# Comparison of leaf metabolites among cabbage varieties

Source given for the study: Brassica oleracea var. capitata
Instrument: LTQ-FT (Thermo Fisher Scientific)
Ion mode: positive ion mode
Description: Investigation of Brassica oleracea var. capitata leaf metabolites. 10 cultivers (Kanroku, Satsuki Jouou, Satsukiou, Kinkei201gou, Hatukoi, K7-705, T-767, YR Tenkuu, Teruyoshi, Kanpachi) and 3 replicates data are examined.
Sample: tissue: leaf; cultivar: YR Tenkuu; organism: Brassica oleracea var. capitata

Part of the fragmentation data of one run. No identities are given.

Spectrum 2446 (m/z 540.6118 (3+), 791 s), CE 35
159.349|198,308.019|188,335.867|962,337.212|176,343.135|166,345.826|245,387.744|236,407.347|461,408.953|224,411.102|1000,421.537|177,443.322|496,482.825|387,522.036|373,523.214|366,527.233|281,554.258|182,736.497|456

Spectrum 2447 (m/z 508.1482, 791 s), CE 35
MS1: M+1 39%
181.188|12,183.152|22,207.163|190,209.148|14,225.147|321,284.076|72,345.808|145,369.123|320,387.037|1000,489.873|150

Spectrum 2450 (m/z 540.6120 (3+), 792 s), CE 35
308.081|299,319.086|167,330.919|173,333.929|168,336.026|1000,337.022|162,346.017|220,349.211|199,378.003|432,410.790|646,411.478|308,412.291|416,508.201|192,512.369|390,518.432|360,522.251|286,736.450|507,737.085|351

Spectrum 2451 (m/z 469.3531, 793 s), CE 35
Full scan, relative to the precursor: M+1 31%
236.168|202,249.243|397,271.168|211,281.197|139,307.077|153,308.254|421,339.832|117,364.160|233,379.393|161,410.394|140,411.788|273,412.431|862,423.395|202,427.925|475,432.935|226,438.102|1000,448.946|153,450.893|711

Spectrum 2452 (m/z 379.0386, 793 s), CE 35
309.998|291,311.004|1000

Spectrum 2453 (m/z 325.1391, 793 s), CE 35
146.108|374,163.113|10,212.167|33,260.153|12,261.070|13,268.164|1000,269.257|539,279.128|16,282.073|13,306.971|32,307.886|328,315.976|12

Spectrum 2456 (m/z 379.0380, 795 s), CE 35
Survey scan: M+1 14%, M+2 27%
309.988|325,311.039|1000

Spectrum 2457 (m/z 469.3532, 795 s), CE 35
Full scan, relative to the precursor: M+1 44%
241.109|487,245.150|1000,295.024|665,297.195|767,298.201|486,307.309|554,308.251|438,340.353|472,348.260|407,379.113|445,380.089|524,393.013|499,440.087|417,440.816|771,450.125|582,451.290|968,452.150|948,460.384|575

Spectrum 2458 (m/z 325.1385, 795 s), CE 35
146.063|621,212.148|35,261.256|23,268.219|1000,269.283|740,279.046|30,282.101|22,307.772|670,315.744|20

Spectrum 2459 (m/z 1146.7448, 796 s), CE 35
1089.800|1000

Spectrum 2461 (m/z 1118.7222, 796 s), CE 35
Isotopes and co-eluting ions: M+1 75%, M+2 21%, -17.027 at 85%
981.809|1000

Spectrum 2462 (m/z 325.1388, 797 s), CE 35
146.089|553,212.173|39,261.129|15,268.195|1000,269.221|377,282.085|10,305.813|17,306.903|71,307.901|448
